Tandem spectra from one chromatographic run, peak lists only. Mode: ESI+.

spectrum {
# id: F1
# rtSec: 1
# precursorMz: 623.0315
623.034:96%
602.024:16%
575.647:13%
558.023:29%
543.005:13%
540.996:15%
540.072:17%
540.005:100%
507.726:13%
502.771:14%
477.992:24%
475.989:33%
457.981:17%
457.000:14%
455.987:39%
416.960:18%
415.974:25%
413.974:33%
395.970:16%
393.969:19%
351.957:27%
331.957:17%
311.950:14%
287.947:18%
269.932:9%
247.924:10%
232.920:12%
227.927:12%
208.966:13%
183.003:17%
99.995:14%
}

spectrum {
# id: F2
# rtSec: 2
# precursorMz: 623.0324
623.029:100%
558.015:27%
541.018:16%
540.067:13%
540.006:83%
538.037:13%
478.986:23%
477.988:43%
475.995:16%
457.980:11%
455.987:14%
433.978:9%
416.964:9%
415.971:28%
393.976:9%
371.978:15%
354.943:18%
351.957:9%
331.952:10%
291.929:10%
290.169:12%
270.982:10%
269.937:17%
267.107:12%
248.938:12%
123.993:13%
}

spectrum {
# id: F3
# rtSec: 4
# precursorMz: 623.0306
623.032:100%
602.054:11%
602.017:13%
559.008:11%
558.016:32%
541.012:15%
540.005:73%
536.682:16%
478.989:27%
477.991:45%
476.000:23%
457.973:15%
456.000:9%
432.813:14%
415.987:15%
415.957:13%
413.969:19%
393.974:26%
375.967:11%
369.967:11%
353.954:11%
351.955:16%
331.962:11%
329.961:22%
292.922:14%
291.937:11%
287.949:19%
285.952:14%
247.932:18%
238.152:17%
232.920:10%
206.968:16%
188.958:14%
188.006:19%
}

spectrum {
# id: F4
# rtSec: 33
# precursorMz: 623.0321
623.028:100%
558.014:48%
541.013:20%
540.010:91%
516.574:17%
478.991:28%
477.997:39%
475.992:35%
457.984:12%
455.988:25%
431.989:19%
393.967:59%
353.995:20%
331.961:22%
316.950:12%
311.947:38%
311.000:14%
290.925:17%
289.909:18%
269.933:29%
101.993:21%
}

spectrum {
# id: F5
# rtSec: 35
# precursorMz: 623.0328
623.029:100%
559.023:9%
558.102:11%
558.012:37%
541.011:16%
540.007:70%
479.021:12%
477.986:40%
475.991:24%
457.982:11%
455.998:16%
434.960:12%
430.773:13%
413.986:13%
393.973:24%
376.448:11%
373.974:8%
369.973:13%
353.955:13%
331.951:11%
313.314:12%
292.926:13%
274.931:14%
122.004:14%
}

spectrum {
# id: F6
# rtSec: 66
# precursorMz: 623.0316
623.037:73%
569.972:9%
558.070:10%
558.019:25%
541.011:25%
540.004:100%
478.495:8%
477.993:32%
477.782:10%
475.987:8%
470.894:8%
455.990:18%
441.697:9%
415.982:24%
413.978:14%
402.832:8%
393.972:41%
353.953:18%
333.946:14%
332.949:9%
314.946:9%
312.014:9%
311.939:9%
309.002:10%
308.946:8%
291.932:8%
290.919:12%
290.004:12%
289.958:9%
269.936:10%
244.983:9%
207.982:8%
170.969:10%
125.994:17%
109.024:9%
103.001:8%
}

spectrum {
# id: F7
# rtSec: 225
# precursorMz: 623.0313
623.032:100%
560.001:18%
558.013:45%
541.004:36%
540.005:88%
496.351:18%
493.997:18%
477.988:57%
476.002:34%
455.992:19%
433.972:18%
415.976:43%
413.979:61%
411.979:19%
395.957:20%
393.969:21%
391.964:16%
363.888:18%
351.963:28%
336.960:17%
330.969:18%
314.011:21%
309.960:26%
289.944:18%
274.927:17%
248.980:16%
246.916:16%
236.884:16%
222.966:16%
206.165:21%
191.968:19%
186.963:20%
131.971:16%
125.992:18%
99.993:19%
61.900:17%
}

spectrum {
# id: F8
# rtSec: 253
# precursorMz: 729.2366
499.154:24%
498.148:25%
497.153:44%
480.911:16%
396.956:16%
380.083:25%
350.116:47%
349.111:24%
348.102:75%
316.130:21%
302.097:20%
299.106:16%
297.163:18%
277.096:19%
275.310:19%
274.083:100%
272.142:35%
256.119:41%
255.113:48%
249.103:17%
242.098:19%
228.081:16%
221.053:15%
218.093:30%
211.118:17%
201.061:19%
182.016:19%
180.013:29%
170.107:18%
160.040:22%
156.087:18%
148.040:19%
131.006:20%
106.999:27%
106.062:26%
52.937:16%
}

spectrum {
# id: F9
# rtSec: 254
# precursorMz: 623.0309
623.037:100%
620.530:9%
616.989:9%
602.026:18%
594.403:11%
589.774:9%
559.725:9%
559.010:14%
558.016:48%
547.280:10%
540.003:57%
534.663:9%
523.943:10%
478.990:15%
477.983:21%
475.987:20%
457.983:22%
456.788:10%
415.975:16%
413.977:16%
411.827:9%
398.954:11%
393.967:13%
372.954:10%
370.961:11%
351.967:9%
311.951:10%
309.103:11%
289.943:9%
274.943:9%
268.925:10%
248.919:9%
210.074:9%
185.047:9%
125.994:11%
80.948:12%
}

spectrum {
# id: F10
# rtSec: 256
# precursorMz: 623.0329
623.032:100%
619.129:16%
605.264:17%
558.019:61%
541.017:19%
540.005:99%
479.002:17%
477.988:32%
475.999:22%
457.983:17%
441.826:18%
415.969:24%
413.976:29%
395.958:16%
393.803:17%
392.955:16%
373.966:24%
371.961:17%
354.935:20%
351.959:20%
340.839:16%
335.011:15%
331.949:18%
314.075:16%
313.945:17%
289.997:16%
269.951:16%
268.933:15%
267.942:17%
254.926:18%
248.916:18%
248.806:16%
246.922:15%
245.933:22%
164.930:16%
125.998:15%
}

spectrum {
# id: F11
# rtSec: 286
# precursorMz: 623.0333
623.035:100%
558.079:19%
558.014:38%
545.073:19%
541.006:44%
540.008:100%
535.030:24%
522.092:22%
519.996:28%
478.997:18%
477.991:52%
475.993:41%
457.989:24%
454.958:20%
443.829:20%
416.965:22%
415.975:48%
414.962:21%
413.975:26%
395.965:17%
393.970:30%
373.999:21%
373.964:18%
352.029:17%
351.964:25%
332.972:22%
331.953:27%
290.002:19%
289.929:20%
285.956:17%
274.943:24%
246.928:25%
131.000:18%
115.039:21%
107.065:17%
105.986:19%
}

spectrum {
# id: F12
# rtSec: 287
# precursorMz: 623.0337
623.028:87%
558.023:48%
540.012:100%
485.529:11%
477.988:35%
475.991:34%
456.991:11%
453.987:11%
435.981:15%
434.784:11%
431.970:14%
416.977:10%
415.976:16%
414.962:14%
413.979:21%
393.972:18%
375.041:12%
360.800:12%
333.946:13%
332.932:12%
330.987:16%
329.955:13%
316.934:11%
310.071:11%
291.943:11%
274.934:15%
265.938:11%
263.945:11%
191.957:11%
173.128:13%
172.992:10%
169.028:16%
167.998:11%
115.041:11%
98.954:14%
86.046:11%
}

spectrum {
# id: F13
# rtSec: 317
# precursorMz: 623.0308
623.031:100%
558.016:16%
543.120:16%
541.018:28%
540.005:73%
529.018:16%
508.245:19%
500.976:16%
479.965:16%
478.995:19%
477.986:17%
475.993:32%
457.003:24%
455.982:40%
452.984:19%
438.347:15%
420.149:15%
415.974:25%
413.976:22%
413.780:16%
394.950:17%
393.969:36%
386.811:20%
372.907:19%
370.003:16%
351.959:15%
333.945:15%
331.953:27%
290.928:15%
286.204:16%
267.932:20%
243.935:15%
243.247:16%
238.201:16%
206.971:19%
66.958:18%
}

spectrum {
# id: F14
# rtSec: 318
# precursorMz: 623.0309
623.032:100%
559.023:25%
558.016:63%
542.986:18%
541.001:22%
540.007:94%
536.571:18%
477.988:71%
477.790:17%
475.995:24%
455.993:18%
415.972:20%
415.468:17%
411.995:16%
394.957:16%
383.978:18%
375.230:16%
353.954:22%
352.023:22%
351.959:18%
335.833:17%
333.945:22%
331.947:17%
311.957:25%
310.978:16%
285.942:16%
270.986:19%
246.916:17%
225.968:18%
219.115:16%
204.973:17%
181.002:18%
151.011:16%
144.022:21%
123.995:16%
99.997:17%
}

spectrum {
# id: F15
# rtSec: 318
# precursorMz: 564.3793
564.382:100%
547.749:42%
546.052:32%
533.362:42%
524.762:26%
507.932:43%
477.221:29%
444.990:36%
373.034:31%
372.171:31%
366.977:30%
365.980:35%
359.782:43%
359.194:66%
355.118:25%
314.952:40%
288.860:34%
285.173:44%
278.137:26%
272.140:28%
226.123:43%
209.990:51%
177.060:44%
}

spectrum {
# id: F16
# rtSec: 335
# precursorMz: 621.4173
621.423:100%
575.795:16%
561.894:14%
558.016:12%
540.005:79%
513.994:14%
513.125:15%
502.045:12%
478.984:25%
477.990:31%
475.998:12%
466.929:15%
455.985:16%
453.019:17%
443.302:13%
433.993:13%
427.980:13%
414.845:14%
412.823:12%
411.911:14%
396.964:15%
395.970:14%
373.966:14%
354.942:14%
331.956:22%
331.009:15%
321.755:14%
313.723:21%
310.016:12%
309.953:12%
208.963:15%
189.008:14%
188.958:16%
185.031:16%
137.061:14%
125.993:13%
}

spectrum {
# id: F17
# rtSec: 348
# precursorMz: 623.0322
623.032:100%
603.216:13%
559.018:15%
558.013:52%
549.663:14%
541.010:17%
540.002:77%
529.101:13%
478.057:37%
477.995:27%
477.013:15%
475.988:23%
458.977:16%
458.004:13%
455.981:22%
415.969:17%
413.968:30%
393.974:37%
370.937:13%
351.035:12%
331.903:13%
330.933:14%
309.948:14%
270.973:12%
269.941:27%
267.048:16%
249.971:13%
248.978:13%
248.913:12%
243.944:15%
215.788:13%
204.974:15%
184.968:14%
148.089:17%
111.084:15%
96.922:13%
}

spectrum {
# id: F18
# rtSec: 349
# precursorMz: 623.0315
623.031:100%
620.226:22%
587.564:17%
564.290:17%
558.016:46%
541.001:16%
540.077:17%
540.006:85%
529.870:18%
521.534:22%
478.963:31%
477.990:41%
475.993:39%
458.987:21%
457.986:27%
455.992:55%
452.004:19%
439.114:18%
425.225:17%
415.193:18%
409.208:19%
400.783:16%
393.970:27%
373.956:16%
354.938:16%
353.961:20%
296.937:16%
296.160:20%
289.980:18%
246.988:15%
218.031:19%
173.097:15%
168.002:25%
156.935:16%
125.995:24%
105.004:18%
}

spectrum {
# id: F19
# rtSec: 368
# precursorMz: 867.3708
805.974:8%
745.039:10%
730.020:6%
726.298:6%
713.078:7%
698.912:9%
680.983:6%
672.904:8%
646.999:6%
634.786:7%
616.183:7%
606.564:7%
605.556:8%
579.305:6%
569.064:9%
556.727:9%
484.063:9%
456.171:9%
455.172:14%
454.239:10%
454.171:27%
453.242:11%
453.167:100%
439.188:9%
438.198:18%
437.925:8%
437.245:9%
437.199:24%
403.182:8%
351.039:6%
334.072:9%
313.148:11%
292.181:9%
218.918:7%
209.072:9%
140.082:6%
}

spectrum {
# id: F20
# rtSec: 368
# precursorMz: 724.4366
683.459:10%
677.377:8%
666.484:7%
620.058:6%
616.154:6%
595.095:6%
591.135:10%
559.150:11%
553.093:6%
529.041:6%
512.125:8%
511.113:7%
507.918:6%
507.667:6%
502.949:6%
490.262:8%
490.214:6%
441.061:6%
439.197:15%
438.194:21%
437.244:7%
437.192:100%
436.136:11%
427.149:8%
413.259:7%
400.731:8%
371.849:8%
367.015:8%
314.356:7%
313.358:12%
313.194:7%
305.218:8%
290.962:5%
164.148:7%
107.147:10%
49.052:6%
}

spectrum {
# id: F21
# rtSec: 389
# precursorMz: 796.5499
796.538:100%
793.472:25%
771.189:14%
741.029:18%
740.028:21%
736.819:32%
667.085:40%
655.211:27%
654.169:15%
646.372:20%
632.994:22%
615.014:29%
592.779:19%
579.229:20%
568.401:33%
492.651:22%
482.904:22%
474.701:23%
376.821:23%
373.226:20%
351.214:29%
340.688:25%
330.073:34%
313.359:24%
296.317:25%
275.049:20%
263.132:26%
252.993:23%
242.989:28%
225.081:19%
196.859:18%
184.072:27%
172.995:35%
171.057:32%
169.118:35%
116.916:27%
}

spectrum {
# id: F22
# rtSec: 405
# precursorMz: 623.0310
623.030:100%
621.417:57%
621.362:23%
620.648:23%
559.015:25%
558.012:40%
540.003:81%
530.086:23%
477.996:29%
477.022:21%
469.760:28%
455.979:33%
442.140:27%
435.983:26%
416.970:23%
413.973:43%
393.966:42%
393.795:23%
374.968:21%
373.961:32%
371.976:20%
331.954:25%
314.759:25%
310.996:20%
292.929:20%
291.991:21%
289.943:42%
286.945:21%
269.939:23%
264.272:26%
247.992:22%
245.933:24%
207.979:21%
201.988:25%
164.939:30%
105.990:25%
}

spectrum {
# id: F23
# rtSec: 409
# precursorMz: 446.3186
446.321:100%
438.202:57%
404.006:31%
387.825:32%
386.179:34%
351.248:20%
321.035:29%
304.066:19%
274.144:43%
149.092:29%
133.065:57%
}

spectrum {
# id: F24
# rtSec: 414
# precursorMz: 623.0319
623.036:83%
621.426:26%
603.388:22%
576.726:35%
566.546:20%
560.007:19%
558.014:45%
541.029:19%
540.110:18%
540.007:100%
519.990:19%
510.067:18%
480.000:24%
477.994:57%
455.984:37%
416.345:20%
415.974:29%
375.026:21%
364.712:18%
353.961:28%
329.951:22%
297.338:22%
291.939:22%
290.939:23%
290.017:22%
289.945:22%
247.935:45%
245.930:25%
204.981:22%
191.954:18%
191.002:26%
189.169:27%
157.107:26%
124.000:22%
116.043:26%
95.086:22%
}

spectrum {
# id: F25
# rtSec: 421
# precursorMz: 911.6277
911.625:100%
909.432:9%
907.665:12%
895.619:10%
873.080:11%
854.002:10%
835.129:10%
829.377:9%
823.041:12%
815.150:10%
799.263:10%
794.605:10%
777.695:9%
732.349:9%
731.075:11%
707.152:10%
663.340:9%
633.085:11%
626.376:15%
606.477:9%
577.537:10%
533.280:8%
523.988:9%
523.011:9%
519.203:18%
445.208:10%
379.276:13%
349.254:12%
339.281:15%
292.212:9%
291.217:10%
233.163:10%
218.874:10%
207.997:11%
202.178:10%
117.093:15%
}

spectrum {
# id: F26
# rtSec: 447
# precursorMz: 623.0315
623.031:100%
620.821:17%
590.218:16%
584.744:16%
559.020:16%
558.021:39%
541.041:22%
540.002:77%
516.575:20%
508.972:16%
507.314:16%
479.016:19%
478.047:17%
477.976:44%
476.048:18%
475.985:33%
466.925:20%
456.012:23%
454.657:21%
415.971:28%
395.963:20%
393.969:36%
392.966:25%
351.960:25%
349.986:20%
331.953:16%
329.954:18%
297.060:19%
290.935:18%
289.941:32%
288.935:17%
285.952:16%
269.934:15%
264.268:15%
241.038:20%
212.907:20%
}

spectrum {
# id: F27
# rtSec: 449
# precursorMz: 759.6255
743.368:6%
720.011:7%
700.416:10%
699.695:6%
690.848:5%
664.597:10%
643.994:5%
617.531:10%
582.558:7%
577.531:7%
573.202:7%
569.306:6%
554.351:7%
548.619:6%
537.995:9%
492.655:6%
491.275:8%
488.657:7%
457.152:11%
374.160:6%
341.198:12%
339.295:8%
313.159:11%
311.308:10%
272.179:14%
238.861:11%
229.158:10%
223.881:7%
216.103:11%
206.057:9%
186.075:10%
185.073:11%
184.072:100%
157.132:8%
125.000:12%
95.086:12%
}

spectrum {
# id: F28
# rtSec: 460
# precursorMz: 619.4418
619.440:100%
617.048:14%
616.989:18%
542.505:20%
541.003:17%
540.008:94%
537.636:19%
525.035:15%
478.973:26%
477.992:45%
475.988:28%
475.716:15%
470.221:18%
455.985:29%
416.947:15%
414.971:16%
410.722:15%
409.333:17%
397.131:16%
393.976:33%
391.974:28%
371.964:18%
371.014:21%
352.941:18%
349.202:19%
346.995:21%
329.960:21%
309.953:16%
292.920:17%
291.950:27%
290.935:15%
289.943:19%
268.939:19%
264.270:27%
173.086:14%
159.039:20%
}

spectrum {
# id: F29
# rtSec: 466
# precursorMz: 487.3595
487.361:100%
483.216:12%
429.322:13%
412.077:13%
335.761:10%
244.871:11%
232.084:8%
186.062:10%
184.094:8%
166.908:6%
164.936:11%
146.102:6%
133.088:18%
103.048:13%
}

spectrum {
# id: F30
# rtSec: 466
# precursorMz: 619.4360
619.434:55%
577.007:18%
572.875:18%
561.391:17%
559.285:32%
558.026:18%
540.008:100%
514.206:17%
478.973:17%
477.994:43%
471.334:18%
466.131:28%
455.994:18%
418.985:16%
416.966:16%
415.969:20%
394.975:18%
393.973:49%
371.961:17%
353.943:18%
352.934:18%
351.960:18%
345.302:20%
302.837:22%
285.959:16%
264.266:22%
261.886:16%
249.987:16%
217.063:17%
204.971:16%
195.126:22%
151.150:16%
148.956:24%
139.870:18%
121.034:18%
108.057:19%
}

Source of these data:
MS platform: maXis
Study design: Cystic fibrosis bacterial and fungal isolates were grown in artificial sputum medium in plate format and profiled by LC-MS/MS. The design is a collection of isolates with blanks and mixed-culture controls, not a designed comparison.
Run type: blank
Study: CF Strains ASM Media
